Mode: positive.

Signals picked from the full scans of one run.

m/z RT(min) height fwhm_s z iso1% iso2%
100.961 15.15 3.1e1 14 - - -
241.890 15.15 2.9e1 9 - - -
560.518 15.15 2.7e1 4 - - -
584.609 15.15 1.7e1 7 - - -
125.972 15.15 1.2e1 4 - - -
451.809 15.15 7.1e0 5 - - -
574.548 15.15 3.2e1 4 - - -
575.540 15.15 2.0e1 5 - - -
524.518 15.16 3.9e1 9 - - -
110.020 15.16 3.5e1 8 - - -
650.670 15.16 2.7e1 4 - - -
579.581 15.16 2.6e1 5 - - -
480.459 15.16 2.6e1 9 - - -
686.672 15.16 1.6e1 6 - - -
149.028 15.16 1.1e1 3 - - -
548.529 15.17 3.9e1 8 - - -
138.983 15.17 3.6e1 9 - - -
648.645 15.17 2.9e1 10 - - -
313.903 15.17 2.3e1 9 - - -
619.602 15.17 1.7e1 3 - - -
715.212 15.17 1.5e1 2 - - -
495.477 15.17 1.3e1 4 - - -
684.654 15.17 1.1e1 4 - - -
101.011 15.18 4.8e1 40 - - -
524.533 15.18 3.7e1 4 - - -
608.610 15.18 3.3e1 4 - - -
156.996 15.18 2.6e1 9 - - -
314.280 15.18 2.6e1 4 - - -
484.502 15.18 2.2e1 6 - - -
112.086 15.18 9.1e0 3 - - -
111.776 15.18 8.3e0 5 - - -
142.992 15.19 5.4e1 14 - - -
620.608 15.19 3.4e1 6 - - -
539.203 15.19 2.9e1 4 - - -
581.607 15.19 2.1e1 4 - - -
523.509 15.19 2.0e1 3 - - -
593.591 15.19 2.0e1 5 - - -
302.906 15.19 1.9e1 5 - - -
113.522 15.19 1.7e1 11 - - -
647.619 15.19 1.6e1 4 - - -
702.691 15.19 1.3e1 4 - - -
618.598 15.20 3.7e1 16 - - -
676.673 15.20 2.1e1 7 - - -
573.521 15.20 1.8e1 3 - - -
182.192 15.20 1.7e1 9 - - -
635.630 15.20 1.5e1 4 - - -
183.961 15.20 1.1e1 6 - - -
507.488 15.20 1.0e1 5 - - -
146.985 15.20 3.0e1 13 - - -
560.523 15.20 2.9e1 4 - - -
646.641 15.20 2.8e1 3 - - -
102.508 15.20 1.8e1 16 - - -
583.602 15.20 1.6e1 4 - - -
636.642 15.21 4.3e1 7 - - -
562.536 15.21 3.5e1 10 - - -
596.615 15.21 3.5e1 5 - - -
541.209 15.21 3.5e1 12 - - -
540.550 15.21 3.1e1 7 - - -
256.917 15.21 2.8e1 11 - - -
658.622 15.21 2.4e1 3 - - -
663.670 15.21 1.4e1 6 - - -
493.467 15.21 1.3e1 3 - - -
715.194 15.21 1.3e1 3 - - -
641.140 15.21 1.2e1 8 - - -
564.555 15.22 4.2e1 12 - - -
482.463 15.22 2.7e1 5 - - -
302.979 15.22 1.0e1 5 - - -
456.461 15.22 1.0e1 5 - - -
165.994 15.23 5.0e1 14 - - -
496.492 15.23 3.7e1 7 - - -
509.503 15.23 2.5e1 3 - - -
102.126 15.23 9.1e0 4 - - -
117.964 15.24 3.7e1 9 - - -
576.548 15.24 3.5e1 5 - - -
634.629 15.24 3.5e1 10 - - -
560.533 15.24 3.5e1 4 - - -
506.478 15.24 3.1e1 9 - - -
609.616 15.24 2.6e1 11 - - -
663.462 15.24 1.4e1 4 - - -
587.543 15.24 1.1e1 6 - - -
516.455 15.24 1.1e1 5 - - -
534.513 15.25 4.1e1 9 - - -
644.607 15.25 2.6e1 4 - - -
621.616 15.25 2.3e1 7 - - -
589.544 15.25 2.1e1 3 - - -
172.986 15.25 1.0e1 5 - - -
109.517 15.25 1.0e1 6 - - -
284.919 15.26 5.1e1 7 - - -
624.646 15.26 3.3e1 12 - - -
286.914 15.26 2.8e1 9 - - -
640.595 15.26 1.4e1 5 - - -
564.560 15.26 4.3e1 6 - - -
664.680 15.26 2.7e1 9 - - -
586.533 15.26 2.6e1 12 - - -
244.891 15.26 2.4e1 6 - - -
605.584 15.26 2.2e1 5 - - -
509.488 15.26 1.8e1 6 - - -
631.619 15.26 1.6e1 4 - - -
702.691 15.26 1.5e1 5 - - -
185.990 15.26 1.5e1 3 - - -
508.287 15.26 1.1e1 4 - - -
722.712 15.26 8.1e0 3 - - -
510.500 15.27 4.6e1 5 - - -
542.559 15.27 1.7e1 6 - - -
562.538 15.28 5.2e1 4 - - -
284.914 15.28 4.9e1 5 - - -
100.960 15.28 3.2e1 12 - - -
546.510 15.28 3.0e1 8 - - -
652.695 15.28 2.3e1 3 - - -
518.475 15.28 2.2e1 12 - - -
619.614 15.28 2.0e1 4 - - -
526.539 15.29 3.4e1 5 - - -
553.559 15.29 2.7e1 4 - - -
494.476 15.29 2.7e1 4 - - -
523.522 15.29 2.4e1 4 - - -
137.971 15.29 1.6e1 5 - - -
182.192 15.29 1.5e1 5 - - -
574.538 15.30 3.7e1 16 - - -
338.351 15.30 3.1e1 6 - - -
650.664 15.30 2.8e1 5 - - -
692.705 15.30 2.0e1 7 - - -
539.197 15.30 1.6e1 5 - - -
545.483 15.30 1.1e1 5 - - -
594.603 15.31 4.7e1 17 - - -
552.545 15.31 4.5e1 7 - - -
101.512 15.31 4.3e1 4 - - -
616.578 15.31 2.6e1 11 - - -
532.497 15.31 2.6e1 6 - - -
561.525 15.31 2.1e1 4 - - -
391.295 15.31 1.2e1 6 - - -
691.692 15.31 1.0e1 3 - - -
646.642 15.31 3.4e1 4 1 55 -
584.509 15.31 2.9e1 2 - - -
113.517 15.31 1.3e1 4 - - -
436.375 15.31 1.0e1 6 - - -
565.562 15.32 3.0e1 9 - - -
561.121 15.32 2.9e1 4 - - -
563.535 15.32 2.8e1 10 - - -
482.459 15.32 2.8e1 5 - - -
543.207 15.32 1.7e1 4 - - -
443.339 15.32 1.4e1 6 - - -
538.536 15.33 5.2e1 16 - - -
138.983 15.33 4.0e1 4 - - -
594.289 15.33 1.5e1 3 - - -
569.200 15.33 1.3e1 3 - - -
648.637 15.34 3.2e1 4 - - -
674.660 15.34 3.1e1 4 - - -
110.020 15.35 3.0e1 11 - - -
546.512 15.35 3.0e1 4 - - -
558.507 15.35 2.8e1 8 - - -
644.618 15.35 2.6e1 6 - - -
244.894 15.35 2.3e1 7 - - -
666.674 15.35 2.2e1 4 - - -
167.989 15.35 2.0e1 11 - - -
467.300 15.35 1.9e1 3 - - -
112.084 15.35 1.2e1 5 - - -
568.587 15.36 3.7e1 3 - - -
498.512 15.36 3.3e1 13 - - -
555.580 15.36 2.0e1 8 - - -
215.893 15.36 1.4e1 3 - - -
562.541 15.36 5.3e1 6 1 42 -
526.538 15.36 4.5e1 5 - - -
604.595 15.36 4.0e1 5 - - -
595.603 15.36 3.6e1 9 - - -
602.574 15.36 2.7e1 4 - - -
481.318 15.36 2.2e1 4 - - -
663.663 15.36 1.7e1 5 - - -
601.567 15.36 1.5e1 5 - - -
495.482 15.36 1.4e1 6 - - -
504.463 15.36 1.3e1 3 - - -
109.521 15.36 1.1e1 7 - - -
548.527 15.37 5.1e1 13 - - -
590.567 15.37 4.7e1 18 - - -
608.617 15.37 4.3e1 6 - - -
690.690 15.37 2.7e1 3 - - -
541.549 15.37 2.0e1 4 - - -
598.539 15.37 1.9e1 5 - - -
716.699 15.37 1.8e1 4 - - -
136.025 15.37 1.5e1 5 - - -
401.297 15.37 1.5e1 4 - - -
102.128 15.37 1.0e1 2 - - -
632.619 15.38 3.4e1 14 - - -
535.518 15.38 2.0e1 8 - - -
497.491 15.38 1.5e1 3 - - -
102.088 15.38 1.1e1 2 - - -
245.882 15.39 5.3e1 7 - - -
510.500 15.39 4.7e1 5 - - -
145.958 15.39 4.6e1 20 - - -
138.979 15.39 3.8e1 5 - - -
614.562 15.39 2.4e1 6 - - -
619.600 15.39 2.4e1 11 - - -
101.966 15.39 2.2e1 6 - - -
509.501 15.39 2.2e1 8 - - -
124.969 15.39 1.7e1 12 - - -
613.561 15.39 1.7e1 5 - - -
487.366 15.39 1.1e1 7 - - -
557.452 15.39 9.3e0 5 - - -
453.791 15.40 4.2e1 14 - - -
633.601 15.40 2.5e1 6 - - -
589.545 15.40 2.3e1 4 - - -
